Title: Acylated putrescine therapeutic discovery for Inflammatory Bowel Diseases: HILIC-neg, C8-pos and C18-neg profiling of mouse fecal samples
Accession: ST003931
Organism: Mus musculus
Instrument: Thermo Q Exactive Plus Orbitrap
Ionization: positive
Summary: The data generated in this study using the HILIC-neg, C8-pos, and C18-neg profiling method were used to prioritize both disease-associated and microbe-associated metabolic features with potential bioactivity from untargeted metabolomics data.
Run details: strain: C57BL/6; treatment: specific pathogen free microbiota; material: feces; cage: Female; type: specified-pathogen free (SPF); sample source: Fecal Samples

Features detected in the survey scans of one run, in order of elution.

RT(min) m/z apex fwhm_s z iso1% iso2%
7.94 867.962 3.7e5 6 - - -
7.94 774.569 1.2e6 7 3 141 -
7.95 585.435 8.6e5 8 2 104 -
7.95 395.367 7.2e5 4 1 34 -
7.95 852.952 5.7e5 6 - - -
7.95 447.360 5.2e5 4 1 42 -
7.95 826.580 3.4e5 7 1 58 -
7.95 882.638 3.3e5 6 - - -
7.95 425.378 8.6e5 5 - - -
7.95 655.230 7.9e5 6 - - -
7.95 697.523 7.1e5 8 - - -
7.95 1036.266 4.6e5 7 1 31 -
7.95 628.551 4.6e5 3 - - -
7.95 415.394 4.4e5 5 1 32 -
7.95 867.293 3.4e5 6 3 159 -
7.95 1015.255 3.0e5 3 - - -
7.95 823.730 3.0e5 3 1 48 -
7.96 697.858 3.3e5 7 - - -
7.96 527.150 4.4e5 5 - - -
7.96 442.404 3.6e5 4 - - -
7.96 702.759 3.4e5 9 - - -
7.97 1014.754 5.0e5 9 - - -
7.97 446.435 4.1e5 3 1 27 -
7.97 643.972 7.9e5 3 2 93 -
7.98 759.894 1.4e6 8 3 118 -
7.98 484.436 1.2e6 3 1 34 -
7.98 1013.751 9.3e5 7 2 88 -
7.98 453.394 8.4e5 4 1 27 -
7.98 574.429 7.9e5 9 2 103 -
7.98 644.725 3.9e5 8 - - -
7.98 515.892 3.1e5 8 - - -
7.98 432.420 3.1e5 5 - - -
7.99 411.362 1.3e6 4 - - -
7.99 633.216 9.2e5 9 - - -
7.99 746.222 6.9e5 8 - - -
7.99 838.611 6.1e5 7 - - -
7.99 719.569 5.1e5 4 1 45 -
7.99 837.942 4.9e5 7 1 69 -
7.99 852.618 3.9e5 7 - - -
7.99 497.357 3.7e5 5 1 28 -
7.99 574.680 1.1e6 9 2 39 -
7.99 853.287 4.2e5 6 - - -
8.00 838.277 7.0e5 8 - - -
8.00 689.557 5.7e5 5 - - -
8.00 691.753 3.4e5 5 - - -
8.00 663.492 1.5e6 4 - - -
8.00 688.550 5.3e5 5 - - -
8.00 412.365 3.8e5 4 - - -
8.01 563.673 1.0e6 8 2 39 -
8.01 622.461 7.8e5 9 - - -
8.01 560.504 5.3e5 5 1 41 -
8.01 633.718 4.1e5 8 - - -
8.01 731.880 3.1e5 8 - - -
8.01 516.394 3.0e5 8 - - -
8.01 745.218 1.4e6 9 - - -
8.01 658.536 9.3e5 4 1 38 -
8.01 563.423 7.4e5 8 2 96 -
8.01 632.966 7.0e5 7 2 100 -
8.01 823.267 5.6e5 8 1 75 -
8.01 683.182 4.3e5 10 - - -
8.01 663.517 3.7e5 4 1 45 -
8.01 680.496 3.5e5 7 2 112 -
8.01 746.556 3.4e5 5 - - -
8.02 745.887 1.3e6 8 - - -
8.02 823.936 6.7e5 8 - - -
8.02 689.494 3.6e5 3 - - -
8.02 516.143 3.4e5 9 2 41 -
8.03 622.210 1.2e6 7 - - -
8.03 688.491 9.2e5 3 - - -
8.03 621.959 8.9e5 7 1 33 -
8.03 823.602 7.9e5 9 - - -
8.03 552.918 5.7e5 7 - - -
8.03 780.550 4.0e5 3 1 58 26
8.03 610.953 9.7e5 7 - - -
8.03 552.667 8.3e5 8 - - -
8.03 430.403 6.3e5 3 1 32 -
8.03 886.975 2.9e5 7 - - -
8.03 691.502 2.9e5 3 2 100 -
8.04 552.414 6.5e5 7 - - -
8.04 680.746 4.9e5 7 2 51 -
8.04 669.990 4.8e5 7 - - -
8.04 622.711 4.7e5 6 - - -
8.05 732.598 1.4e6 4 1 46 11
8.05 808.592 8.7e5 7 3 122 -
8.05 755.584 5.2e5 5 1 29 -
8.05 553.168 3.7e5 8 - - -
8.05 611.454 9.2e5 7 - - -
8.06 611.203 1.1e6 8 2 47 -
8.06 669.740 6.2e5 8 - - -
8.06 600.698 5.3e5 9 - - -
8.06 665.655 4.9e5 4 1 51 -
8.06 716.871 7.0e5 9 - - -
8.06 794.920 4.8e5 8 - - -
8.07 754.580 1.1e6 4 - - -
8.07 599.946 9.8e5 7 2 98 -
8.07 541.409 5.9e5 9 2 76 -
8.07 306.276 5.6e5 12 1 21 -
8.07 648.556 4.9e5 4 1 51 -
8.07 278.245 3.5e5 9 - - -
8.07 716.536 1.4e6 9 - - -
8.07 600.197 1.3e6 8 - - -
8.07 238.067 3.5e5 10 - - -
8.08 589.190 1.2e6 9 2 43 -
8.08 541.660 7.3e5 7 - - -
8.08 449.375 5.9e5 3 1 33 -
8.08 669.489 4.9e5 6 1 36 -
8.08 1065.286 3.4e5 9 - - -
8.09 670.241 3.4e5 7 - - -
8.09 779.910 1.1e6 9 - - -
8.09 658.733 8.0e5 9 2 44 -
8.09 647.476 6.4e5 8 - - -
8.09 530.905 4.6e5 9 - - -
8.09 458.435 3.8e5 4 1 41 -
8.09 858.293 3.1e5 6 - - -
8.10 715.867 1.8e6 9 - - -
8.10 444.420 1.3e6 5 1 35 -
8.10 427.393 1.2e6 5 1 32 -
8.10 588.939 9.6e5 8 2 88 -
8.10 793.916 9.4e5 9 3 126 -
8.10 530.654 7.2e5 9 2 40 -
8.10 687.476 4.5e5 7 - - -
8.10 708.454 4.5e5 6 - - -
8.10 373.273 3.2e5 9 - - -
8.10 1013.161 3.2e5 5 - - -
8.10 1042.771 6.0e5 9 2 105 -
8.10 702.531 4.5e5 9 - - -
8.11 530.403 8.0e5 9 - - -
8.11 779.241 1.2e6 8 3 124 -
8.11 409.383 1.0e6 5 1 33 -
8.11 780.244 6.0e5 8 - - -
8.11 695.518 4.6e5 5 - - -
8.11 578.685 4.4e5 6 - - -
8.11 668.618 4.3e5 5 1 47 -
8.12 506.420 1.2e6 3 1 32 -
8.12 647.727 9.9e5 7 2 51 -
8.12 540.535 6.2e5 3 - - -
8.12 857.624 5.2e5 7 - - -
8.12 692.581 4.3e5 3 1 48 -
8.12 734.630 3.9e5 3 1 47 -
8.12 871.965 3.2e5 6 3 141 -
8.12 690.567 1.2e6 4 1 48 -
8.12 647.978 8.5e5 6 - - -
8.12 963.601 7.9e5 3 1 58 19
8.12 658.483 5.9e5 8 2 109 -
8.12 523.472 5.3e5 6 1 32 -
8.12 958.645 5.2e5 4 1 54 20
8.12 1043.775 4.8e5 9 - - -
8.12 722.553 4.6e5 4 1 58 -
8.12 546.486 4.0e5 5 1 31 -
8.12 699.592 3.1e5 4 - - -
8.12 700.570 3.0e5 4 - - -
8.12 506.493 3.7e5 3 1 41 -
8.12 843.618 3.6e5 9 - - -
8.12 439.392 3.2e5 3 - - -
8.12 638.608 3.1e5 4 - - -
8.13 686.473 1.3e6 7 - - -
8.13 702.195 1.2e6 10 - - -
8.13 524.504 9.3e5 4 1 43 -
8.13 843.283 6.3e5 7 - - -
8.13 695.257 4.6e5 5 2 56 -
8.13 857.959 4.4e5 8 - - -
8.13 717.518 3.0e5 6 - - -
8.13 578.184 1.2e6 7 - - -
8.13 412.415 9.3e5 4 1 35 -
8.13 577.933 8.7e5 9 1 21 -
8.13 706.263 4.1e5 4 - - -
8.13 433.404 3.4e5 4 - - -
8.14 764.566 1.5e6 8 - - -
8.14 857.290 4.2e5 8 - - -
8.14 457.425 3.1e5 4 - - -
8.14 625.964 9.6e5 8 - - -
8.15 474.452 5.5e5 4 - - -
8.15 479.407 5.1e5 4 - - -
8.15 674.572 4.5e5 8 1 56 -
8.15 681.543 3.3e5 6 1 48 -
8.15 576.496 1.8e6 4 1 39 -
8.15 554.514 1.6e6 4 1 43 -
8.15 536.504 1.3e6 4 1 37 -
8.15 578.435 8.6e5 8 - - -
8.15 636.469 7.1e5 9 1 40 -
8.15 765.569 6.8e5 8 - - -
8.15 567.679 4.3e5 9 - - -
8.15 751.227 3.9e5 6 - - -
8.15 455.409 3.8e5 6 1 29 -
8.15 639.567 3.1e5 5 1 34 -
8.16 750.559 1.4e6 8 - - -
8.16 765.234 1.3e6 8 - - -
8.16 636.720 1.1e6 7 2 46 -
8.16 636.971 9.5e5 7 - - -
8.16 750.893 7.7e5 8 - - -
8.16 625.714 1.2e6 8 2 49 -
8.16 625.463 8.7e5 9 1 37 -
8.16 842.614 6.0e5 8 3 126 -
8.16 695.006 3.2e5 6 - - -
8.17 567.177 1.0e6 8 - - -
8.17 560.504 6.9e5 5 1 40 -
8.17 749.890 1.7e6 8 3 124 -
8.17 554.478 1.1e6 4 1 36 -
8.17 827.939 7.5e5 7 3 129 -
8.18 532.436 8.5e5 4 1 35 -
